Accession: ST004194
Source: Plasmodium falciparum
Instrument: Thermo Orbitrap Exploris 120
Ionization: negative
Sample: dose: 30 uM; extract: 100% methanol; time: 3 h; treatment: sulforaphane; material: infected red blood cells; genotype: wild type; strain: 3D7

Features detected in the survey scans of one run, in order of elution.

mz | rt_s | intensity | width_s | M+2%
497.167 | 368 | 3.3e5 | 6 | -
726.581 | 368 | 2.9e5 | 13 | -
761.545 | 368 | 2.4e5 | 13 | -
713.495 | 368 | 2.1e5 | 16 | -
690.509 | 368 | 2.0e5 | 14 | -
97.076 | 368 | 1.9e5 | 13 | -
194.119 | 368 | 1.8e5 | 17 | -
804.576 | 368 | 1.7e5 | 15 | -
700.529 | 368 | 1.6e5 | 13 | -
267.109 | 368 | 1.6e5 | 24 | -
776.561 | 368 | 1.5e5 | 17 | -
97.300 | 368 | 1.3e5 | 11 | -
723.497 | 368 | 1.2e5 | 24 | -
779.581 | 368 | 1.1e5 | 10 | -
899.686 | 368 | 1.1e5 | 13 | -
642.487 | 368 | 1.0e5 | 5 | -
957.695 | 368 | 1.0e5 | 11 | -
648.469 | 368 | 8.6e4 | 9 | -
735.530 | 369 | 5.2e5 | 10 | -
750.546 | 369 | 4.1e5 | 16 | -
269.103 | 369 | 3.8e5 | 12 | -
901.702 | 369 | 3.4e5 | 10 | -
588.308 | 369 | 3.2e5 | 7 | -
185.575 | 369 | 3.0e5 | 5 | -
616.471 | 369 | 3.0e5 | 16 | -
861.671 | 369 | 2.8e5 | 15 | -
792.557 | 369 | 2.7e5 | 15 | -
81.170 | 369 | 2.4e5 | 8 | -
213.161 | 369 | 2.0e5 | 16 | -
732.521 | 369 | 2.0e5 | 9 | -
689.496 | 369 | 1.9e5 | 18 | -
325.156 | 369 | 1.8e5 | 21 | -
802.560 | 369 | 1.6e5 | 16 | -
861.613 | 369 | 1.5e5 | 11 | -
802.581 | 369 | 8.6e4 | 10 | -
745.513 | 370 | 7.3e5 | 5 | -
717.485 | 370 | 6.7e5 | 8 | -
137.024 | 370 | 6.0e5 | 5 | -
82.616 | 370 | 4.5e5 | 7 | -
584.357 | 370 | 4.2e5 | 5 | -
771.568 | 370 | 4.0e5 | 9 | -
386.183 | 370 | 3.4e5 | 9 | -
728.525 | 370 | 1.8e5 | 4 | -
84.173 | 370 | 1.5e5 | 5 | -
310.203 | 370 | 1.5e5 | 4 | -
241.072 | 370 | 7.2e5 | 5 | -
582.341 | 370 | 6.2e5 | 4 | -
494.335 | 370 | 5.6e5 | 5 | -
540.331 | 370 | 4.5e5 | 5 | -
568.362 | 370 | 3.1e5 | 4 | -
421.211 | 370 | 2.6e5 | 3 | -
440.313 | 370 | 2.5e5 | 4 | -
129.092 | 370 | 2.5e5 | 11 | -
983.720 | 370 | 2.0e5 | 74 | -
227.093 | 371 | 7.4e5 | 5 | -
157.051 | 371 | 7.3e5 | 5 | -
571.289 | 371 | 7.0e5 | 4 | -
171.103 | 371 | 6.9e5 | 4 | -
228.160 | 371 | 6.8e5 | 4 | -
503.353 | 371 | 6.7e5 | 4 | -
619.233 | 371 | 6.7e5 | 5 | -
965.666 | 371 | 6.6e5 | 5 | -
213.077 | 371 | 6.5e5 | 5 | -
261.138 | 371 | 6.0e5 | 4 | -
173.046 | 371 | 5.8e5 | 4 | -
199.097 | 371 | 5.7e5 | 5 | -
252.135 | 371 | 5.7e5 | 4 | -
254.103 | 371 | 5.6e5 | 5 | -
215.092 | 371 | 5.6e5 | 5 | -
542.346 | 371 | 5.1e5 | 3 | -
359.171 | 371 | 5.1e5 | 4 | -
526.315 | 371 | 5.0e5 | 5 | -
157.087 | 371 | 5.0e5 | 4 | -
623.349 | 371 | 4.7e5 | 4 | -
175.098 | 371 | 4.6e5 | 4 | -
268.167 | 371 | 4.3e5 | 4 | -
189.113 | 371 | 4.1e5 | 7 | -
448.230 | 371 | 3.9e5 | 4 | -
217.108 | 371 | 3.8e5 | 4 | -
152.072 | 371 | 3.8e5 | 5 | -
663.426 | 371 | 3.7e5 | 7 | -
243.124 | 371 | 3.6e5 | 5 | -
183.103 | 371 | 3.5e5 | 5 | -
720.503 | 371 | 3.5e5 | 3 | -
341.281 | 371 | 3.5e5 | 4 | -
187.098 | 371 | 3.4e5 | 8 | -
273.134 | 371 | 3.4e5 | 5 | -
129.056 | 371 | 3.2e5 | 6 | -
210.077 | 371 | 3.2e5 | 5 | -
245.103 | 371 | 3.2e5 | 5 | -
219.124 | 371 | 2.5e5 | 4 | -
198.077 | 371 | 2.5e5 | 4 | -
259.119 | 371 | 2.3e5 | 4 | -
201.113 | 371 | 2.1e5 | 6 | -
143.071 | 371 | 2.0e5 | 5 | -
229.108 | 371 | 1.7e5 | 5 | -
226.108 | 372 | 6.0e5 | 6 | -
520.268 | 372 | 5.6e5 | 4 | -
208.061 | 372 | 4.3e5 | 4 | -
205.108 | 372 | 4.2e5 | 9 | -
231.087 | 372 | 3.4e5 | 6 | -
281.152 | 372 | 2.9e5 | 3 | -
224.093 | 372 | 2.4e5 | 5 | -
241.145 | 372 | 1.8e5 | 5 | -
759.501 | 372 | 1.3e5 | 21 | -
254.698 | 373 | 6.7e5 | 4 | -
457.247 | 373 | 6.6e5 | 4 | -
440.251 | 373 | 5.9e5 | 4 | -
370.235 | 373 | 5.3e5 | 4 | -
186.114 | 373 | 4.3e5 | 4 | -
357.061 | 373 | 4.3e5 | 3 | -
203.092 | 373 | 4.0e5 | 5 | -
87.045 | 373 | 3.5e5 | 10 | -
209.045 | 373 | 3.4e5 | 3 | -
469.247 | 373 | 2.9e5 | 3 | -
470.756 | 373 | 2.8e5 | 5 | -
456.239 | 373 | 2.6e5 | 4 | -
170.082 | 373 | 2.4e5 | 6 | -
694.335 | 373 | 2.0e5 | 4 | -
665.327 | 373 | 2.0e5 | 4 | -
189.077 | 373 | 1.9e5 | 3 | -
688.331 | 373 | 1.9e5 | 4 | -
481.246 | 373 | 1.9e5 | 3 | -
95.025 | 373 | 1.8e5 | 4 | -
203.056 | 373 | 1.6e5 | 3 | -
514.673 | 374 | 5.1e5 | 5 | -
501.665 | 374 | 4.1e5 | 5 | -
603.343 | 374 | 3.3e5 | 7 | -
187.109 | 374 | 3.3e5 | 19 | -
380.257 | 374 | 2.9e5 | 4 | -
1004.338 | 374 | 2.2e5 | 4 | -
143.035 | 374 | 1.5e5 | 4 | -
255.032 | 374 | 1.3e5 | 5 | -
955.689 | 375 | 7.3e5 | 73 | -
969.705 | 375 | 4.1e5 | 69 | 17
137.036 | 375 | 1.7e5 | 5 | -
813.548 | 376 | 7.7e4 | 40 | -
191.083 | 376 | 7.3e4 | 5 | -
674.485 | 377 | 9.8e4 | 20 | -
688.492 | 378 | 9.2e4 | 26 | -
726.581 | 378 | 7.0e4 | 21 | -
806.556 | 378 | 7.0e4 | 53 | -
957.695 | 379 | 1.2e5 | 61 | -
844.572 | 379 | 9.2e4 | 45 | -
740.524 | 380 | 1.7e5 | 58 | -
823.590 | 380 | 1.1e5 | 50 | -
122.025 | 380 | 1.1e5 | 16 | -
984.724 | 380 | 1.1e5 | 60 | -
835.590 | 380 | 9.0e4 | 36 | -
536.236 | 380 | 7.6e4 | 11 | -
133.992 | 381 | 2.7e5 | 15 | -
715.511 | 381 | 1.4e5 | 58 | -
718.530 | 381 | 1.4e5 | 65 | -
400.253 | 381 | 1.3e5 | 37 | -
838.561 | 381 | 1.2e5 | 34 | -
792.538 | 381 | 1.1e5 | 13 | -
808.513 | 381 | 1.0e5 | 36 | -
812.497 | 381 | 8.4e4 | 10 | -
859.534 | 381 | 8.2e4 | 21 | -
808.572 | 381 | 7.0e4 | 21 | -
639.445 | 381 | 7.0e4 | 18 | -
586.328 | 381 | 6.7e5 | 12 | -
319.232 | 381 | 1.2e5 | 53 | -
848.657 | 381 | 1.1e5 | 34 | -
220.147 | 381 | 8.3e4 | 16 | -
307.212 | 381 | 7.1e4 | 72 | -
469.278 | 382 | 1.6e5 | 11 | -
847.591 | 382 | 1.3e5 | 50 | -
746.563 | 382 | 1.1e5 | 22 | -
599.305 | 382 | 9.3e4 | 10 | -
196.867 | 382 | 7.2e4 | 100 | -
587.202 | 382 | 7.0e4 | 85 | -
764.525 | 383 | 1.6e5 | 63 | -
871.655 | 383 | 9.5e4 | 26 | -
767.544 | 383 | 8.6e4 | 59 | -
747.518 | 383 | 8.4e4 | 66 | -
768.555 | 384 | 7.9e4 | 52 | -
371.066 | 385 | 7.3e4 | 32 | -
93.020 | 385 | 6.8e4 | 10 | -
796.562 | 386 | 8.8e4 | 25 | -
135.971 | 386 | 7.3e4 | 50 | -
168.067 | 387 | 2.1e5 | 9 | -
712.493 | 387 | 1.1e5 | 63 | -
585.204 | 387 | 7.5e4 | 65 | -
90.010 | 388 | 8.6e4 | 60 | -
572.313 | 388 | 6.6e4 | 17 | -
741.527 | 389 | 9.0e4 | 36 | -
308.125 | 390 | 6.0e5 | 20 | -
255.224 | 390 | 6.6e4 | 32 | -
267.146 | 391 | 2.8e5 | 16 | -
309.128 | 392 | 1.0e5 | 18 | -
367.224 | 392 | 8.7e4 | 54 | -
529.242 | 393 | 1.0e5 | 14 | -
277.217 | 393 | 8.8e4 | 104 | -
115.040 | 394 | 2.1e5 | 36 | -
93.020 | 394 | 7.7e4 | 11 | -
214.833 | 394 | 7.0e4 | 94 | -
217.119 | 395 | 3.6e5 | 35 | -
375.188 | 395 | 7.4e4 | 29 | -
761.358 | 396 | 9.1e4 | 18 | -
